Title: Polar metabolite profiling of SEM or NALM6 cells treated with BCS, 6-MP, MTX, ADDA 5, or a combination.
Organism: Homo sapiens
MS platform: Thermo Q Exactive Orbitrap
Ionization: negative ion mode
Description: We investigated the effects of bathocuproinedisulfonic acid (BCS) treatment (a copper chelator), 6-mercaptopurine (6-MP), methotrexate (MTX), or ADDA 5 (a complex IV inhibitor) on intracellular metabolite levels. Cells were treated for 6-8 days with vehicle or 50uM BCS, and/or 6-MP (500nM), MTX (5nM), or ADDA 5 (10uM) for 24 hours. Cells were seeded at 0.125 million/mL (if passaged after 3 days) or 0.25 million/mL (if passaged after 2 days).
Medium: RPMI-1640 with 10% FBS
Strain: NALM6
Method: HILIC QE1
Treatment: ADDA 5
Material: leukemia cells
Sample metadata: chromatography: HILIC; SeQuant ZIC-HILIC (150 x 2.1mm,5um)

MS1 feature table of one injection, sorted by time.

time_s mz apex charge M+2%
170 155.966 2.0e6 - -
170 392.987 1.7e6 - -
170 154.015 1.7e6 - -
170 138.968 1.7e6 - -
170 168.966 1.7e6 - -
170 353.050 1.6e6 1 -
170 92.014 1.5e6 - -
170 141.955 1.5e6 - -
170 340.014 1.5e6 - -
170 144.959 1.4e6 - -
170 151.981 1.2e6 - -
170 198.986 1.1e6 - -
170 426.962 1.1e6 - -
170 154.985 9.7e5 - -
170 181.992 9.5e5 - -
170 199.948 8.5e5 - -
170 111.986 8.2e5 - -
170 124.012 8.0e5 - -
170 138.002 7.6e5 - -
170 127.972 7.4e5 - -
170 216.933 7.2e5 - -
170 175.025 7.0e5 - -
170 120.999 6.9e5 - -
170 143.966 6.9e5 - -
170 187.948 6.9e5 - -
170 116.964 6.6e5 - -
170 244.946 6.3e5 - -
170 156.966 6.3e5 - -
170 462.900 6.2e5 - -
170 448.920 6.2e5 - -
170 230.962 5.4e5 - -
170 167.005 5.4e5 - -
170 143.958 5.2e5 - -
170 92.998 4.9e5 - -
170 108.004 4.8e5 - -
170 155.963 4.2e5 - -
170 161.046 4.0e5 - -
171 185.969 2.3e6 - -
171 153.992 1.1e6 - -
171 123.986 8.8e5 - -
171 854.883 8.1e5 - -
171 185.960 6.5e5 - -
171 414.920 5.5e5 - -
171 198.004 5.5e5 - -
171 199.170 4.2e5 - -
171 141.019 4.2e5 - -
175 245.972 3.7e6 - -
177 426.914 1.5e6 - -
178 426.968 1.7e6 - -
178 293.176 1.1e6 - -
178 448.920 8.1e5 - -
178 414.920 6.6e5 - -
178 96.009 5.4e5 - -
178 181.026 4.7e5 - -
178 361.996 4.7e5 - -
178 294.969 4.0e5 - -
179 382.948 5.9e6 - -
179 153.992 3.8e6 - -
179 340.014 2.2e6 - -
179 125.012 1.5e6 - -
179 198.986 1.5e6 - -
179 124.012 1.3e6 - -
179 139.981 1.1e6 - -
179 151.994 1.1e6 - -
179 89.024 1.1e6 - -
179 121.041 9.7e5 - -
179 183.971 9.5e5 - -
179 242.176 8.0e5 - -
179 263.955 5.9e5 - -
179 321.001 4.9e5 - -
179 334.998 4.3e5 - -
181 123.056 6.8e5 - -
181 136.994 5.6e5 - -
183 111.994 7.6e6 - -
183 261.981 7.5e6 - -
183 378.988 7.3e6 - -
183 242.982 7.1e6 - -
183 112.987 7.0e6 - -
183 245.981 6.8e6 1 -
183 291.957 6.4e6 - -
183 155.976 6.3e6 - -
183 106.996 6.0e6 - -
183 321.985 5.7e6 - -
183 641.945 5.5e6 - -
183 290.980 5.2e6 - -
183 227.005 5.2e6 - -
183 228.013 5.2e6 - -
183 261.966 4.8e6 - -
183 141.955 3.8e6 - -
183 92.014 3.6e6 - -
183 108.975 3.4e6 - -
183 261.959 3.2e6 - -
183 244.973 3.2e6 - -
183 113.960 3.1e6 - -
183 335.017 2.5e6 - -
183 416.948 2.4e6 - -
183 492.934 2.3e6 - -
183 95.014 2.3e6 - -
183 301.011 2.3e6 - -
183 430.927 2.2e6 - -
183 168.966 2.0e6 - -
183 277.976 1.9e6 - -
183 287.997 1.7e6 - -
183 233.972 1.5e6 - -
183 228.979 1.4e6 - -
183 277.944 1.3e6 - -
183 143.958 1.3e6 - -
183 277.962 1.3e6 - -
183 490.954 1.2e6 - -
183 394.923 1.2e6 - -
183 231.955 1.1e6 - -
183 106.041 1.1e6 - -
183 80.980 9.4e5 - -
183 308.960 9.1e5 - -
183 99.009 8.6e5 - -
183 293.953 8.3e5 - -
183 673.916 8.2e5 - -
183 395.023 8.1e5 - -
183 242.005 8.0e5 - -
183 232.986 7.8e5 - -
183 476.956 7.4e5 - -
183 392.986 6.8e5 - -
183 169.008 6.6e5 - -
183 291.009 6.5e5 - -
183 335.947 6.4e5 - -
183 100.952 5.8e5 - -
183 235.978 5.7e5 - -
183 240.997 5.7e5 - -
183 151.051 5.2e5 - -
183 278.998 5.0e5 - -
183 337.980 4.5e5 - -
183 310.977 4.4e5 - -
183 384.969 4.4e5 - -
183 246.990 4.2e5 - -
184 197.977 1.3e6 - -
184 185.960 1.2e6 - -
184 197.481 9.7e5 - -
184 153.067 7.5e5 - -
186 185.969 6.2e6 - -
186 291.957 5.6e6 - -
186 164.018 3.9e6 - -
186 261.966 3.2e6 - -
186 426.907 2.7e6 - -
186 383.966 2.5e6 - -
186 212.965 2.1e6 - -
186 98.743 2.1e6 - -
186 92.998 2.0e6 - -
186 184.979 2.0e6 - -
186 138.981 1.7e6 - -
186 218.103 1.6e6 - -
186 161.036 1.4e6 - -
186 246.975 1.3e6 - -
186 383.951 1.2e6 - -
186 379.992 1.1e6 - -
186 394.753 1.1e6 - -
186 200.974 1.0e6 - -
186 230.962 9.1e5 - -
186 230.995 8.7e5 - -
186 367.981 8.5e5 - -
186 368.974 7.4e5 - -
186 380.986 7.1e5 - -
186 305.979 7.0e5 - -
186 277.989 6.6e5 - -
186 383.976 6.6e5 - -
186 372.958 6.4e5 - -
187 319.970 7.5e6 1 -
187 289.954 6.2e6 1 -
187 321.985 5.1e6 1 -
187 290.980 5.0e6 1 -
187 416.947 2.5e6 - -
187 261.959 2.0e6 - -
187 398.956 1.6e6 - -
187 412.956 1.6e6 - -
187 302.967 1.3e6 - -
187 262.984 1.1e6 - -
187 167.989 7.5e6 - -
187 217.987 7.3e6 - -
187 213.992 7.0e6 - -
187 138.002 6.5e6 - -
187 135.986 6.5e6 - -
187 172.023 5.4e6 - -
187 204.979 4.7e6 - -
187 203.995 4.3e6 - -
187 151.981 4.3e6 - -
187 167.005 3.8e6 - -
187 175.010 3.6e6 - -
187 277.975 3.5e6 - -
187 261.975 3.5e6 - -
187 277.944 3.5e6 - -
187 171.015 3.4e6 - -
187 201.002 3.4e6 - -
187 123.994 3.2e6 - -
187 123.986 3.2e6 - -
187 215.995 3.2e6 - -
187 189.992 2.8e6 - -
187 164.989 2.8e6 - -
187 162.002 2.6e6 - -
187 126.986 2.6e6 - -
187 139.985 2.1e6 - -
187 120.999 2.1e6 - -
